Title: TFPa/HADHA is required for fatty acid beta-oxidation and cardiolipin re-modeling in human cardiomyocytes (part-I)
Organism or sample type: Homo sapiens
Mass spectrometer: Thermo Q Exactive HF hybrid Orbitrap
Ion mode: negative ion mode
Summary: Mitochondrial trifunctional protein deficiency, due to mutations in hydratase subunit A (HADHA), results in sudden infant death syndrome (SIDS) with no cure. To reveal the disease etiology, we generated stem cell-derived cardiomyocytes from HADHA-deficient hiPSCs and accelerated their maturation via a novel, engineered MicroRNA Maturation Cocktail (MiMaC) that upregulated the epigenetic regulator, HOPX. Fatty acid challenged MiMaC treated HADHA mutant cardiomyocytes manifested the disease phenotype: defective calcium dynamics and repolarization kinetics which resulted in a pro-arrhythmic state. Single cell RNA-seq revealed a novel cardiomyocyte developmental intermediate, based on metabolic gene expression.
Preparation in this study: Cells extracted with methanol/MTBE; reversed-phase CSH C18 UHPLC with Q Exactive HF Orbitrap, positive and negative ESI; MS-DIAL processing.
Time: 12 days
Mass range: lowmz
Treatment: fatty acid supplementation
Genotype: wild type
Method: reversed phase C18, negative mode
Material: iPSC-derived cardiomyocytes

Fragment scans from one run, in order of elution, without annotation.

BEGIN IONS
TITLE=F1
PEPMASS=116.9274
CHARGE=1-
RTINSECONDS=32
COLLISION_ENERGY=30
90.0085 1
99.9246 23
116.9272 100
END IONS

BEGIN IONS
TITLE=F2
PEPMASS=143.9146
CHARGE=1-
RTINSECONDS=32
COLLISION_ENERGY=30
98.8670 3
99.9246 100
137.9723 3
143.9144 12
END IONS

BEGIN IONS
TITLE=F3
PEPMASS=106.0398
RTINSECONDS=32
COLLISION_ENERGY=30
90.0089 4
91.9840 3
95.9742 3
106.0399 100
END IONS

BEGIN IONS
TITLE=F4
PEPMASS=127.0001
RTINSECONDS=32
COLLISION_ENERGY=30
83.8797 100
END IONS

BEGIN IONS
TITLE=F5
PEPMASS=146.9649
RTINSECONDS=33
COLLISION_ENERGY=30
85.5973 100
121.1837 97
END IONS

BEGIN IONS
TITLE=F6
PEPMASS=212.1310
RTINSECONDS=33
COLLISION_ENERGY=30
92.0493 30
134.0270 6
136.0426 23
141.0005 32
146.0966 51
148.1122 100
156.0115 22
END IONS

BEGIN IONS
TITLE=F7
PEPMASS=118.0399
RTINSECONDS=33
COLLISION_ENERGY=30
91.0290 55
100.9246 83
118.0401 100
END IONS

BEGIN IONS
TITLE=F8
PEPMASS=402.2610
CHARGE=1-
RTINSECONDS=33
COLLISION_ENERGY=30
77.6267 23
86.0942 26
103.9154 24
104.4472 26
115.5244 25
152.8579 23
169.2358 27
207.5227 24
217.6436 100
END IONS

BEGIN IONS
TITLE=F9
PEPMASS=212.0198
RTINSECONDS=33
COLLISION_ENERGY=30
92.0493 28
134.0271 5
136.0427 23
141.0005 30
146.0967 45
148.1122 100
156.0116 19
END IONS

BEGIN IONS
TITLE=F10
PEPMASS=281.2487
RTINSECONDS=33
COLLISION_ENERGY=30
92.9268 2
116.9716 2
216.1086 2
220.7916 3
224.0957 6
281.2487 100
END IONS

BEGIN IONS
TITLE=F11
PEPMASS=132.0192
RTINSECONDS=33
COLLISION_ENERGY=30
77.0131 100
91.0290 44
105.0449 37
END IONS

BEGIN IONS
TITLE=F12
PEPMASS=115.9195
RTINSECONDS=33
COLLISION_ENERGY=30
75.9357 6
83.8952 6
89.0130 49
99.9248 25
115.9195 100
END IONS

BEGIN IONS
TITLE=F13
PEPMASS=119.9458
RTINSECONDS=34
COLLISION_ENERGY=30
82.9001 100
99.0929 86
END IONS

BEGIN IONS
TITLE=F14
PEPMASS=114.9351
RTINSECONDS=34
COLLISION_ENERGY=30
80.2134 2
97.9304 4
114.9347 100
END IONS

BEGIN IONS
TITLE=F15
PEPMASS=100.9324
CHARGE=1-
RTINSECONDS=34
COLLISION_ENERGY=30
84.9396 2
100.9323 100
END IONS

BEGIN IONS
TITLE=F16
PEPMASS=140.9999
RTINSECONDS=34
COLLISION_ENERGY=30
86.7519 92
114.0086 79
123.7156 100
END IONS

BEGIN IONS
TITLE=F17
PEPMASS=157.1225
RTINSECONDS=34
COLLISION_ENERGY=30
74.9607 1
89.0136 1
91.0291 1
98.9380 9
113.9252 21
114.9330 1
116.0251 1
122.8482 1
130.0399 4
157.1225 100
END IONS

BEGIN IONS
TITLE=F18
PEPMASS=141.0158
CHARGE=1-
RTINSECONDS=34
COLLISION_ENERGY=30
83.4689 25
84.3690 22
109.2166 24
141.0198 100
END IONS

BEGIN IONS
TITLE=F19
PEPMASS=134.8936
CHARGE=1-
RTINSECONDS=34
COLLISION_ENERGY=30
102.7744 1
104.1976 1
104.8819 1
115.7128 1
134.8936 100
END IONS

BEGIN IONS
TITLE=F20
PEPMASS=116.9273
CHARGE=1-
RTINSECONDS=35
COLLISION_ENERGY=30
90.0083 1
99.9246 22
116.9272 100
END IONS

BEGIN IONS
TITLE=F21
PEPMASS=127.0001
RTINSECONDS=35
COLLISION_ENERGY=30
77.2426 99
98.0110 94
122.6229 100
END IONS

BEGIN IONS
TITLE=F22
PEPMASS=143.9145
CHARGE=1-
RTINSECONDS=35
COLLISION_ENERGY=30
99.9245 100
141.8292 3
143.9143 6
END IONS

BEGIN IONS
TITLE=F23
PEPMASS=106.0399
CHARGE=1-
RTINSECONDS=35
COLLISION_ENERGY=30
71.5287 3
106.0399 100
END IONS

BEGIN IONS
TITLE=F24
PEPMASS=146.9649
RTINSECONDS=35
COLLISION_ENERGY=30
114.5308 100
END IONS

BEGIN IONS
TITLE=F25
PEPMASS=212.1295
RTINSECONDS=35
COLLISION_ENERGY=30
92.0493 27
134.0271 6
136.0426 20
141.0005 30
146.0965 39
148.1122 100
156.0115 19
END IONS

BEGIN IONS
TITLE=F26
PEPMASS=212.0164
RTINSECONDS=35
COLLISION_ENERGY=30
92.0494 30
134.0267 7
136.0427 22
141.0004 31
146.0966 44
148.1122 100
156.0116 21
212.0124 8
END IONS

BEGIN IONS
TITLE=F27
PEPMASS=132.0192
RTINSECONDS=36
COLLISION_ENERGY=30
77.0132 100
91.0290 33
132.0192 28
END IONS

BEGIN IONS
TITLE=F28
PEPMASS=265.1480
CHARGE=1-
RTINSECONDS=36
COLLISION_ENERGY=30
96.9589 30
213.3148 2
265.1480 100
END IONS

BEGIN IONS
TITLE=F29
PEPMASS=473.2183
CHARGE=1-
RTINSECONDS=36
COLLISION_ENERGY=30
88.1113 87
100.0351 96
272.9551 100
334.7970 96
END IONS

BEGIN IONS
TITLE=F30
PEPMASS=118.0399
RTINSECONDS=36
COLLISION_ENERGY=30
91.0290 42
100.9246 85
118.0401 100
END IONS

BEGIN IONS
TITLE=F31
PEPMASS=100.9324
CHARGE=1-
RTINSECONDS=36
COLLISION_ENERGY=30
99.9246 78
100.9247 14
100.9323 100
100.9673 2
END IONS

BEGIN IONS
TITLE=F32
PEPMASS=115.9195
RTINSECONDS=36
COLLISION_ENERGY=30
82.0627 7
89.0131 54
99.9247 31
115.9194 100
END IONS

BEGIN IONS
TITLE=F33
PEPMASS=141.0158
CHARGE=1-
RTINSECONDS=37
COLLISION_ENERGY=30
78.9360 43
95.0790 51
111.0272 54
114.0095 86
141.0196 100
END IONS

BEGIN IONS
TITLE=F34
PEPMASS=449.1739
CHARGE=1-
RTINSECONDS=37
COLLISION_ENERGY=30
187.0084 65
219.2379 100
281.7768 68
346.0529 68
END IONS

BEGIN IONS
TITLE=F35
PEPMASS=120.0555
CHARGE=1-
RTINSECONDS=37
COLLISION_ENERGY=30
79.0290 6
120.0555 100
END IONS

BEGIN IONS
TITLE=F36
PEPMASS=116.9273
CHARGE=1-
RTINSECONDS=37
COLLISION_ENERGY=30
90.0085 1
99.9246 22
116.9272 100
END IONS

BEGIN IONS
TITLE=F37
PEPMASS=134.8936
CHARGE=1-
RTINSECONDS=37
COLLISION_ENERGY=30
93.9796 1
134.8936 100
END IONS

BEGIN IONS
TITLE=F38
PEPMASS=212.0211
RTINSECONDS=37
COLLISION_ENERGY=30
92.0494 32
134.0271 7
136.0427 22
141.0004 29
146.0965 45
148.1122 100
156.0115 21
END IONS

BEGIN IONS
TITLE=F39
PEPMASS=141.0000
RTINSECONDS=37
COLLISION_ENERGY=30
86.8944 100
87.6388 94
END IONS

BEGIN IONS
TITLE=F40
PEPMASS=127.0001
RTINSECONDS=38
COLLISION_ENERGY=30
74.8057 100
END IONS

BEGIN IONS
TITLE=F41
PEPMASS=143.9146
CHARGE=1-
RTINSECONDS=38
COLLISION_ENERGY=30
70.6618 3
71.5246 3
79.2236 3
99.9246 100
102.2683 3
115.3430 3
143.9143 7
END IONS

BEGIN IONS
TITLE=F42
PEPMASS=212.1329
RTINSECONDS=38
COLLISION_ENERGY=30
92.0494 31
134.0270 6
136.0426 21
141.0003 27
146.0965 45
148.1122 100
156.0116 21
END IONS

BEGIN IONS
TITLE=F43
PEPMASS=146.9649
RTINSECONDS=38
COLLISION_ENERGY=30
99.8149 99
122.3016 100
END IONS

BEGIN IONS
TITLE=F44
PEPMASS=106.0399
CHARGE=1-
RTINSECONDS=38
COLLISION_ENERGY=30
75.1063 2
85.1120 2
86.8699 2
88.9065 2
90.0086 2
106.0399 100
END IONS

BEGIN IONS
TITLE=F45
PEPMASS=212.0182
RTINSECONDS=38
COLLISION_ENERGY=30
92.0493 25
136.0426 19
141.0005 31
146.0965 41
148.1122 100
156.0114 20
END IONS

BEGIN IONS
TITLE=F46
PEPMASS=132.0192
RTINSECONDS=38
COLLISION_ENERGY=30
77.0131 100
78.0613 45
91.0289 88
97.8942 41
112.9317 41
126.9764 49
END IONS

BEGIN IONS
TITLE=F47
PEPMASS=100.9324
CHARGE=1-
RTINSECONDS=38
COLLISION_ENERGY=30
99.9246 68
100.9247 15
100.9323 100
100.9666 2
END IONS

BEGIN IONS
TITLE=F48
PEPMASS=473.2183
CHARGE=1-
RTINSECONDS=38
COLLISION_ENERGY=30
72.9069 32
103.0469 32
138.0906 37
219.2488 100
383.2812 35
END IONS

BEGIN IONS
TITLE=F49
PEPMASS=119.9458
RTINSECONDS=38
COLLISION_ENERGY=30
103.0446 100
END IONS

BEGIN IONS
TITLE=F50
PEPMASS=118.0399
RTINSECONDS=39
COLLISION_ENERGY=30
91.0290 45
100.9246 100
118.0401 73
END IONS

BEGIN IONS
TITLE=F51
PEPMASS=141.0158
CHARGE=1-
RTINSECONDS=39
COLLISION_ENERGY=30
77.0747 26
82.7206 26
94.2019 27
112.6986 24
141.0196 100
END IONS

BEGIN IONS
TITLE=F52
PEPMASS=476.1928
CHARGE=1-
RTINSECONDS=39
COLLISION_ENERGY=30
100.7205 59
106.1740 67
112.3082 76
141.3624 58
172.0444 74
220.7928 100
END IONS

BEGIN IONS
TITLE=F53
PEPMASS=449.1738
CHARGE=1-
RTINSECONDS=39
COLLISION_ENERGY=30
70.1240 57
79.2355 53
79.5755 56
84.6996 50
133.5370 58
141.1136 48
159.9894 49
177.5786 57
219.5211 100
END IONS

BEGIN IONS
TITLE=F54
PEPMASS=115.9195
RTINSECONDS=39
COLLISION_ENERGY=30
89.0132 32
99.9244 25
111.8761 6
115.9196 100
END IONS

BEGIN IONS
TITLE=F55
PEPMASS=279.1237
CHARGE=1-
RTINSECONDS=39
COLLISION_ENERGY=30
71.0125 8
79.0176 4
85.0282 100
87.0439 3
96.9589 7
97.0282 25
115.0392 5
133.0646 4
163.0756 6
191.0706 4
END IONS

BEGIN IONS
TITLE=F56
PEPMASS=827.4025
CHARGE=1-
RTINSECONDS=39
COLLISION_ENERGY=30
71.0125 9
85.0282 100
87.0439 4
97.0283 46
115.0389 21
133.0648 40
145.0497 19
189.0916 5
219.1023 5
279.1240 24
END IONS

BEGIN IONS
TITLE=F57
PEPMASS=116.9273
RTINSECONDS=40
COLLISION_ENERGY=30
73.0283 1
99.9246 24
116.9273 100
END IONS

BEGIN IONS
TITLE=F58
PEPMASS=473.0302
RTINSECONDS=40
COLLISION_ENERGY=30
90.2340 12
94.7633 12
108.7516 12
112.5359 11
123.1338 13
147.5981 13
149.3488 14
214.7042 100
274.3562 13
END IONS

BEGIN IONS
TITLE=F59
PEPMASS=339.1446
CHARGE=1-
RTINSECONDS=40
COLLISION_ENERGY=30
75.0054 38
99.8643 39
163.1120 48
214.1799 100
END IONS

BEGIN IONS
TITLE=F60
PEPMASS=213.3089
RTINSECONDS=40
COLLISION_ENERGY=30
92.0492 19
93.0526 21
136.0429 14
137.0459 10
141.0004 13
142.0038 24
147.0999 52
148.1125 19
149.1157 100
157.0142 15
END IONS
